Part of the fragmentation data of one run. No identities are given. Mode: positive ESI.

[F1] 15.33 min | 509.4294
strong (>30%): 154.0961 356.2463
medium (5-30%): 357.3020 478.3475
weak (<5%): 123.0301 155.0366 449.1580 490.3745 491.5776 492.5121

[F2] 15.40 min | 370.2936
strong (>30%): 123.0151 154.1665
medium (5-30%): 81.0791 98.0757 135.1774 199.0978 217.1238 339.3695
weak (<5%): 79.0958 95.1216 147.0562 244.2829 314.2574 352.3365

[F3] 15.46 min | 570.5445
strong (>30%): 225.1261 272.2311
medium (5-30%): 123.0107 134.9879 137.0474 149.1082 163.1418 254.2101 328.2525 496.5146 514.2438
weak (<5%): 121.0659 151.0642 172.1311

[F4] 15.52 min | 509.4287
strong (>30%): 356.2589
medium (5-30%): 154.0976 357.2850 478.4484
weak (<5%): 123.1087 155.0292 479.4050 491.4183 497.8962 500.5941

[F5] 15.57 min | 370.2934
strong (>30%): 123.0160 154.0723 199.0704
medium (5-30%): 81.0322 95.0481 98.0649 215.0987 217.1638 244.2990 311.2802 339.2300
weak (<5%): 124.0114 243.1873 259.0240

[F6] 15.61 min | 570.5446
strong (>30%): 225.1792 272.3370 570.5400
medium (5-30%): 135.0230 149.0370 328.3463 496.5144
weak (<5%): 121.0144 123.1256 137.1077 151.0936 158.2014 172.2173 514.4912

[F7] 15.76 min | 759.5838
strong (>30%): 184.0490 699.4515 700.3865 701.5651 742.8185
medium (5-30%): 280.9654 343.0439 504.1193 614.7631 618.4402 697.4679 729.4521 741.4679 743.7994

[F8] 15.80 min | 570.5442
strong (>30%): 225.1069 272.2388
medium (5-30%): 134.9742 137.1104 149.0179 207.1038 254.2424 271.3023 328.2758 496.4543
weak (<5%): 121.0545 122.9695 163.0394 172.1315

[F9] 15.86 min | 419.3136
strong (>30%): 127.0060 148.9076 275.0529 293.1065
medium (5-30%): 71.0607 85.0573
weak (<5%): 166.9462 273.8223

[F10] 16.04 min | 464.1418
strong (>30%): 343.0149 361.0252 431.0844
medium (5-30%): 147.0652 149.0443 151.0411 341.0168 342.0162 359.0270 360.0281
weak (<5%): 210.8423 223.0616 338.2003 343.1408

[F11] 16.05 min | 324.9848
strong (>30%): 307.1601
medium (5-30%): 209.2643 210.2469 223.2638 232.2767 234.1306 261.1405 268.0949 269.2494 279.2897 289.1878 290.0706 308.1743 311.0159

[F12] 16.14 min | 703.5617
strong (>30%): 184.0545
medium (5-30%): 185.0056 186.0331 685.5665
weak (<5%): 684.5046

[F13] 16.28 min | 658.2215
strong (>30%): 609.0894
medium (5-30%): 237.0061 238.9820 608.4133
weak (<5%): 238.0328 311.0262 313.0956 373.0443 447.1032 607.3533

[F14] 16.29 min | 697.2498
strong (>30%): 516.4037 517.4893 534.4119 638.3560
medium (5-30%): 262.3211 518.5167 535.4424 593.0815 678.4075 679.6146 680.4278
weak (<5%): 514.4133 599.6426 665.3965

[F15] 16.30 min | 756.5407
strong (>30%): 184.0186 185.0170
medium (5-30%): 186.0368 571.5497
weak (<5%): 570.6928 615.4915 620.9979 697.5092

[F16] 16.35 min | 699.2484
strong (>30%): 312.2371 335.0912 518.4586 545.9369 595.1187 615.9113 638.1735 639.4728 640.4156 682.4075
medium (5-30%): 370.4265 402.3264 498.4460 643.7285

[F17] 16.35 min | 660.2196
strong (>30%): 237.0788 238.0793 239.0753
medium (5-30%): 163.0598 240.0764 241.0717 313.0942
weak (<5%): 164.0594 165.0564 283.0469 311.0969 312.0992 314.0962 315.0920

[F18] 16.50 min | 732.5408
strong (>30%): 184.0159
medium (5-30%): 185.0043 185.9837

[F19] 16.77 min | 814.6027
strong (>30%): 184.0727
medium (5-30%): 146.9817 327.2286 631.4666
weak (<5%): 156.9219 188.0954 298.7995 519.6077 585.7933 588.7717 603.1171 629.5338 641.1538

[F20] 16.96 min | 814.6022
strong (>30%): 146.9812 184.0730 631.4677
medium (5-30%): 160.8817 200.1532 248.7759 329.3716 359.4240 373.9521 375.1101 609.4891 622.7209 755.4555 796.5731

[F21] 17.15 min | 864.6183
strong (>30%): 779.4587 804.4935 806.4230
medium (5-30%): 524.2648 604.3752 643.4971 805.4187 832.5838
weak (<5%): 478.4959 597.4147 667.3937 681.3500 720.5026 803.5755

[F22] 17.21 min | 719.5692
strong (>30%): 183.9977
medium (5-30%): 595.4220 701.5161
weak (<5%): 185.0444

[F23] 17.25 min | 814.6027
strong (>30%): 184.0729 502.3265
medium (5-30%): 503.3291 504.3492 524.3109 525.3172 621.4699
weak (<5%): 124.9990 150.1735 310.6977 364.8182 376.9065 443.2564 452.7244

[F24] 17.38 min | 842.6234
strong (>30%): 784.5676 804.4974 805.4968
medium (5-30%): 464.3452 502.3452 599.5284 600.2258 771.6457 782.4924 783.5909
weak (<5%): 184.0351 503.3320 806.7119 825.5948

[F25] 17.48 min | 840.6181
strong (>30%): 781.4454 782.5377
medium (5-30%): 184.1096 500.2558 502.3159 629.5422 657.4033 737.3465 778.3644 780.7540 787.3917 808.4042 822.5142 840.6257

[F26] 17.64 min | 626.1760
strong (>30%): 355.0689
medium (5-30%): 149.0445 163.0602 221.0839 237.0789 266.9983 281.0505 299.0608 371.0639 400.9834 415.0357
weak (<5%): 239.0945 285.0090 489.0541

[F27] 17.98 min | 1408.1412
strong (>30%): 703.5758 704.5216 886.6907 887.5741
medium (5-30%): 705.4723 885.9740 888.5234
weak (<5%): 367.0811 685.5201 686.5208 717.4822 718.4795 807.6685

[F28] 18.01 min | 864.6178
strong (>30%): 806.5283
medium (5-30%): 521.4126 522.4574 846.6183
weak (<5%): 520.5323 539.5043 540.2653 684.3832

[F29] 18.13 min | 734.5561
strong (>30%): 184.0251
medium (5-30%): 185.0079 186.0144

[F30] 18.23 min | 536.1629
strong (>30%): 149.0446 281.0506 299.0609 415.0358
medium (5-30%): 147.0654 221.0840 223.0634 326.9650 341.0172 344.9755 359.0278
weak (<5%): 167.0552 355.0691 503.1065

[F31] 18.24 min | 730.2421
strong (>30%): 183.9893 681.0460
medium (5-30%): 237.0094 711.4822
weak (<5%): 185.0817 311.0110 371.0415 385.1546 444.9977 679.3192 712.6030

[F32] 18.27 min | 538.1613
strong (>30%): 147.0653 149.0445 281.0506 282.0510 283.0477 299.0606 301.0584 417.0337
medium (5-30%): 151.0410 221.0839 300.0616 328.9626 343.0147 346.9734

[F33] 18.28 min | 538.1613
strong (>30%): 505.0347 520.9708
medium (5-30%): 281.0135 282.0392 283.0055
weak (<5%): 298.8560 299.9744 300.9846 504.1567

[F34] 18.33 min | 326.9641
strong (>30%): 88.9990 221.2749 271.2596
medium (5-30%): 249.0659 251.0983 283.1259

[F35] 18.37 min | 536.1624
strong (>30%): 149.0445 281.0505 299.0609 415.0357
medium (5-30%): 147.0653 221.0839 223.0633 326.9649 341.0170 344.9756 359.0277
weak (<5%): 239.0945 355.0696 503.1074

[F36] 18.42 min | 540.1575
strong (>30%): 149.0444 151.0412 283.0477 284.0482 285.0446 301.0582 419.0316
medium (5-30%): 147.0653 149.0619 281.0504 282.0508 303.0558 328.9633 417.0327

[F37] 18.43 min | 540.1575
strong (>30%): 507.0656 523.0630
medium (5-30%): 283.1461 285.0493
weak (<5%): 281.1352 282.1522 284.0456 299.2553 301.1023 303.0336 419.0154 506.1228 521.5748

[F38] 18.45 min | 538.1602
strong (>30%): 147.0651 149.0443 281.0502 282.0508 283.0475 299.0604 301.0580 417.0331
medium (5-30%): 151.0411 221.0837 300.0609 328.9622 343.0143 346.9724

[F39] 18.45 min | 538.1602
strong (>30%): 504.9774 520.9931
medium (5-30%): 280.9847 282.0144 282.9906
weak (<5%): 298.9265 300.1135 300.9845 519.3614

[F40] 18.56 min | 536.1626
strong (>30%): 149.0445 281.0505 299.0607 415.0355
medium (5-30%): 147.0652 221.0839 223.0632 326.9648 341.0169 344.9754 359.0278
weak (<5%): 167.0550 225.0424 355.0687

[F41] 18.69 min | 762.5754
strong (>30%): 184.0728 185.0765 186.0772
medium (5-30%): 187.0809
weak (<5%): 124.9995 127.0039 188.0820

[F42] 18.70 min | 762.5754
strong (>30%): 184.0233 185.0385 186.0335
medium (5-30%): 187.0145
weak (<5%): 187.9220 499.3260

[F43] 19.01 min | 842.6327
strong (>30%): 146.9815 184.0725 659.5000
medium (5-30%): 193.0578 245.9412 317.8363 513.2293 637.5142 810.2512
weak (<5%): 255.8177 467.0504

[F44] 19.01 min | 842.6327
strong (>30%): 783.4159 784.5316
medium (5-30%): 659.5825
weak (<5%): 184.0593 502.2894 809.7515 810.7086

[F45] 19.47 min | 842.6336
strong (>30%): 783.4848 784.5355
medium (5-30%): 184.0555 458.2693
weak (<5%): 464.2592 528.3701 529.2640 550.3117 693.4243 782.5343 790.3864 806.6611 810.6631 824.6505

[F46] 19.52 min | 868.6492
strong (>30%): 184.0724
medium (5-30%): 187.1908 271.7821 342.6882 419.1391 567.7879 567.8748 615.5956 800.6389

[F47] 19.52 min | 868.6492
strong (>30%): 809.4064 810.5065
medium (5-30%): 184.0140 808.4969 811.3118 850.5628
weak (<5%): 462.2936 528.3992 530.3034 685.3609 815.0193 816.6285 817.8237 819.2015

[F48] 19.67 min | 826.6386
strong (>30%): 184.0984 767.5586 768.6285 808.6880 826.6295
medium (5-30%): 185.1022 462.5068 464.4197 544.2499 685.5683 783.5542 784.6285 790.7232 795.0624

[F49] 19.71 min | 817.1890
strong (>30%): 146.9815 633.5206 757.5129
medium (5-30%): 97.1007 184.0730 611.5381 634.5258 758.5176
weak (<5%): 109.1008 111.1164 125.1331 307.2976 427.2570 612.5430

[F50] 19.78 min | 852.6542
strong (>30%): 793.5066 794.5034
medium (5-30%): 490.2901 669.5291 792.3503 795.6742 816.5492 817.5433 820.6697 821.6220 834.7734 835.4850
weak (<5%): 183.9720 804.0624

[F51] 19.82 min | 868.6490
strong (>30%): 810.5118
medium (5-30%): 490.2925 809.6757
weak (<5%): 184.0497 478.3227 532.2822 612.4272 628.6063 731.5363 797.5339 808.4812 811.2940 819.3070 851.4661

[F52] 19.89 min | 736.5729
strong (>30%): 184.0728
medium (5-30%): 185.0764 186.0771
weak (<5%): 124.9995

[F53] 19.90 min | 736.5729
strong (>30%): 184.0308
medium (5-30%): 185.0098 186.0424

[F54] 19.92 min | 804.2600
strong (>30%): 237.0040 755.1461
medium (5-30%): 754.5190
weak (<5%): 183.9753 206.9902 311.0313 354.9794 371.0514 385.0472 445.0639 459.0594 533.0591 607.1727 745.3762

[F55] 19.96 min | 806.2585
strong (>30%): 237.0787
medium (5-30%): 184.0729 238.0791 239.0752 311.0971
weak (<5%): 146.9812 163.0601 207.0683 223.0632 312.0977 313.0941 623.4996

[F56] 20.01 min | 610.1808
strong (>30%): 221.0840 355.0691
medium (5-30%): 147.0654 149.0446 239.0947 266.9986 281.0507 285.0092 299.0610 400.9838 415.0358
weak (<5%): 326.9651 418.9946 489.0541

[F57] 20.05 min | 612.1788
strong (>30%): 221.0838 355.0689 356.0698 357.0667
medium (5-30%): 147.0652 149.0445 222.0843 223.0804 266.9981 281.0506 283.0474 285.0091 402.9815 417.0337

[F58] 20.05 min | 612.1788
strong (>30%): 355.0050 355.9985 356.9861
medium (5-30%): 221.0346 578.9542
weak (<5%): 222.9725 266.9657 280.9795 281.9523 282.9711 371.0129 372.0393 373.0013 594.8906

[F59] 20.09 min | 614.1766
strong (>30%): 221.0836 223.0801 283.0475 357.0667 358.0668 359.0642
medium (5-30%): 149.0444 222.0846 268.9952 287.0061 355.0687 356.0694 402.9813 404.9795

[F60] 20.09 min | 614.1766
strong (>30%): 357.0976 358.1190 359.0884
medium (5-30%): 355.0952 356.1194 581.1919 597.1323
weak (<5%): 223.1191 269.0895 283.1685 284.1581 373.1078 374.2322 375.1506

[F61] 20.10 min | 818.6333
strong (>30%): 760.4821
medium (5-30%): 183.9893 759.5393
weak (<5%): 198.1326 524.2145 578.5351 594.4866 758.5579

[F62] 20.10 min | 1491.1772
strong (>30%): 731.4886 760.4537 943.4583
medium (5-30%): 774.4639
weak (<5%): 713.5478 745.5107 863.5564 884.5200 914.5330 944.2990 1431.9392

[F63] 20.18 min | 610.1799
strong (>30%): 221.0839 355.0689
medium (5-30%): 147.0653 149.0445 239.0945 266.9984 281.0505 285.0090 299.0609 400.9837 415.0355
weak (<5%): 326.9649 418.9942 489.0551

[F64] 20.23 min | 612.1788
strong (>30%): 221.0836 355.0688 356.0692 357.0666 402.9807
medium (5-30%): 147.0652 149.0444 223.0801 266.9983 268.9950 281.0504 283.0475 285.0088 287.0063

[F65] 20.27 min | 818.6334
strong (>30%): 184.0114 760.5484
medium (5-30%): 504.3846 506.3708 677.1230 759.5717
weak (<5%): 478.3668 505.3363 526.3489 527.4426 552.4271 666.0833 676.0740 677.9052

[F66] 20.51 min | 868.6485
strong (>30%): 810.4901
medium (5-30%): 502.3603 808.5024 809.4581
weak (<5%): 268.1616 504.2769 506.3536 588.3192 603.3510 784.4301

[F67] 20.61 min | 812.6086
strong (>30%): 183.9908
medium (5-30%): 184.9306 751.5308 752.4445
weak (<5%): 627.4156 628.5671 753.4540

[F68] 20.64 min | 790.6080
strong (>30%): 184.0728 185.0764 186.0771
medium (5-30%): 187.0807
weak (<5%): 124.9993 127.0036 188.0816

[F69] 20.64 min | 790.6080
strong (>30%): 184.0335 185.0367 186.0299
medium (5-30%): 187.1413
weak (<5%): 188.1202 527.3318

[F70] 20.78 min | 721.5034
strong (>30%): 184.0472
medium (5-30%): 388.9291 532.5027 565.3104 580.4001 597.4200 663.4965
weak (<5%): 281.3387 465.4804 575.7657 664.5641 665.6729

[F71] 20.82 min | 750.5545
strong (>30%): 184.0727 495.2647 551.3269 607.3892
medium (5-30%): 146.9812 185.0765 186.0772 387.2888 604.5380 626.5199 663.4527
weak (<5%): 361.2747 439.2036 625.5231

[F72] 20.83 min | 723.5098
strong (>30%): 663.3823 664.4022
medium (5-30%): 598.4949 599.5178 608.4000 625.5664 705.5693
weak (<5%): 178.0271 577.5049 607.5533 679.4531 681.7098 704.3802 706.4525

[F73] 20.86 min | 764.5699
strong (>30%): 102.1273
medium (5-30%): 184.0730 387.2886
weak (<5%): 91.0536 95.0852 119.0853 133.1012 185.0768 186.0770 280.2984 343.1939 344.1966 361.2724 378.2760

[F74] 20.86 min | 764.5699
strong (>30%): 378.1918 387.1724 404.2274
medium (5-30%): 183.9658 361.1460 623.5099 705.3118 746.4706
weak (<5%): 184.9360 186.1130 280.2235 479.2650 480.1592 721.4068

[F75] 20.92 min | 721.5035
strong (>30%): 184.0727
medium (5-30%): 185.0763 186.0774
weak (<5%): 124.9991 187.0820 361.9711 467.6898 519.4377 527.6949 551.3096 606.3862 632.9863 671.0507 682.5771

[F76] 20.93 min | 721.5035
strong (>30%): 183.9663 185.0007
medium (5-30%): 186.0025
weak (<5%): 187.0217 452.1705 479.3452 480.2725 482.3929 543.3240 575.6390 597.3844 598.4105 703.5931

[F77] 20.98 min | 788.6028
strong (>30%): 184.0226
medium (5-30%): 185.0102 186.0103
weak (<5%): 504.2939 525.4380

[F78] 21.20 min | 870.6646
strong (>30%): 812.5614
medium (5-30%): 811.4743
weak (<5%): 184.0559 490.4625 514.3924 687.5703 788.5070 838.7943 840.7361 860.5344

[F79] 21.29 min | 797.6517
strong (>30%): 183.9381 755.3544
medium (5-30%): 184.9522 657.4081 675.4315 780.5249
weak (<5%): 414.1546 505.0972 506.2979 528.2426 656.5029 738.4232 739.3500 779.5557

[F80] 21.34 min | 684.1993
strong (>30%): 221.0838 341.0169 355.0689 359.0275 429.0877
medium (5-30%): 147.0653 149.0445 207.0318 225.0423 239.0945 266.9983 281.0504 285.0090 400.9835

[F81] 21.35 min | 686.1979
strong (>30%): 149.0444 221.0837 341.0168 342.0173 343.0147 355.0688 356.0695 357.0667 359.0272 361.0251 431.0855
medium (5-30%): 147.0652 225.0424 360.0278

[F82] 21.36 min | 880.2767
strong (>30%): 237.0787
medium (5-30%): 163.0599 238.0791 239.0751 311.0967
weak (<5%): 207.0678 208.0681 223.0634 225.0441 281.0505 312.0984 313.0952

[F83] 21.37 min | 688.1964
strong (>30%): 221.0836 341.0162 342.0174 343.0143 344.0149 345.0123 357.0666 361.0251 431.0853
medium (5-30%): 149.0444 223.0796 358.0669 359.0614 433.0830

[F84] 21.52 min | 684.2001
strong (>30%): 221.0838 341.0169 355.0688 359.0274 429.0877
medium (5-30%): 147.0652 149.0444 207.0317 225.0423 239.0945 266.9984 281.0505 285.0089 400.9833

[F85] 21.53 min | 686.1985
strong (>30%): 149.0443 221.0838 341.0166 342.0174 343.0147 355.0686 356.0696 357.0666 359.0271 361.0251 431.0854
medium (5-30%): 147.0652 225.0424 360.0279

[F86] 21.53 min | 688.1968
strong (>30%): 221.0838 342.0168 343.0145 344.0146 345.0127 357.0667 361.0259 431.0850
medium (5-30%): 149.0443 223.0796 341.0164 358.0669 359.0605 433.0837

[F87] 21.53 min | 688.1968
strong (>30%): 431.0092 431.9983 432.9855
medium (5-30%): 340.9979 341.9960 342.9521 343.9306 344.9828 355.9922 356.9907 358.0844 359.0873 428.9871 429.9954

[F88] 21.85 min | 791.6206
strong (>30%): 184.0728 185.0764
medium (5-30%): 186.0772
weak (<5%): 124.9994 187.0808

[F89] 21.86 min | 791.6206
strong (>30%): 183.9796
medium (5-30%): 184.9658 185.9703
weak (<5%): 186.9766

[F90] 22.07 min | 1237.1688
strong (>30%): 1100.8319 1114.9220 1131.0034 1188.8286 1202.8785 1220.9008
medium (5-30%): 1026.8644 1129.9205 1205.0424 1221.7362
weak (<5%): 831.4762 1012.6108 1099.9980 1114.0233

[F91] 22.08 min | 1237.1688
strong (>30%): 1099.9335 1114.0179 1130.0770 1187.9661 1201.9781 1219.9984
medium (5-30%): 830.8487 831.7560 1025.9395 1099.1956 1129.1067 1187.0452 1204.1100 1218.9784

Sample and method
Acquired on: LTQ Velos ETD
Run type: pooled QC
Method: LC-MS/MS lipidomics positive mode
Data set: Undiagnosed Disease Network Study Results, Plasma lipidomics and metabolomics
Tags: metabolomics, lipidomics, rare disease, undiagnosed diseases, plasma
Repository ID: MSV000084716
